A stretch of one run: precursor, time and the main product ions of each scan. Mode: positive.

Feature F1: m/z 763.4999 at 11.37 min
763.4988; 999
226.9538; 228
216.9234; 115
158.9665; 50

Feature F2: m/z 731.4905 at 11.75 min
688.4547; 255
687.4440; 999
686.4403; 290
663.4658; 50
495.2602; 51
436.9419; 48
368.9570; 57
226.9507; 131
69.0471; 52

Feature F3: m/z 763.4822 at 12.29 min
763.4798; 999
761.6483; 53
761.5626; 47
761.4888; 49
760.5504; 40
450.8521; 41
226.9541; 160

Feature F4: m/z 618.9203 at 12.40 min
616.5811; 635
615.5769; 999
558.0144; 155
540.0116; 440
415.9687; 131
368.9527; 178
195.9684; 168

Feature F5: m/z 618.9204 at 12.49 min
616.5828; 869
615.5809; 999
540.0053; 887
477.9878; 283
455.9784; 299
413.9755; 171
393.9674; 281
368.9537; 191
263.9581; 175
195.9725; 240

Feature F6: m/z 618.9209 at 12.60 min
616.5872; 854
615.5798; 999
558.0154; 478
540.0070; 719
477.9928; 254
475.9951; 353
455.9869; 203
220.9587; 308
195.9723; 198

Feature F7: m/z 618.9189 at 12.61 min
617.4091; 233
616.5825; 770
615.5830; 999
558.0104; 370
540.0052; 999
477.9869; 464
475.9933; 202
455.9945; 319
393.9669; 209
368.9539; 387

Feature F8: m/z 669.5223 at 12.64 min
669.5250; 575
667.6498; 155
666.6381; 160
507.4153; 306
339.2285; 213
312.3004; 198
311.2957; 999
283.2663; 161
226.9510; 266
158.9656; 180

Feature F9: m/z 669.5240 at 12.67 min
669.5236; 592
666.6376; 226
507.4174; 226
339.2294; 344
312.3010; 224
311.2950; 999
283.2632; 122
263.9577; 184
226.9532; 268
158.9628; 122

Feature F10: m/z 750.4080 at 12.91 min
712.3848; 198
711.3830; 425
710.3855; 556
709.3805; 999
544.9119; 41
504.9220; 43
436.9382; 43
220.9625; 43

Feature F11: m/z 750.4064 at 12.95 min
712.3817; 194
711.3826; 519
710.3824; 499
709.3799; 999

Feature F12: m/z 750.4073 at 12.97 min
712.3829; 131
711.3806; 516
710.3854; 544
709.3801; 999

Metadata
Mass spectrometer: maXis
Material: standard mix
Run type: standard
Method: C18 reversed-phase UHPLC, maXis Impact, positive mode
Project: Sytem wide MS class 2018 FoodOmics - Full
Accession: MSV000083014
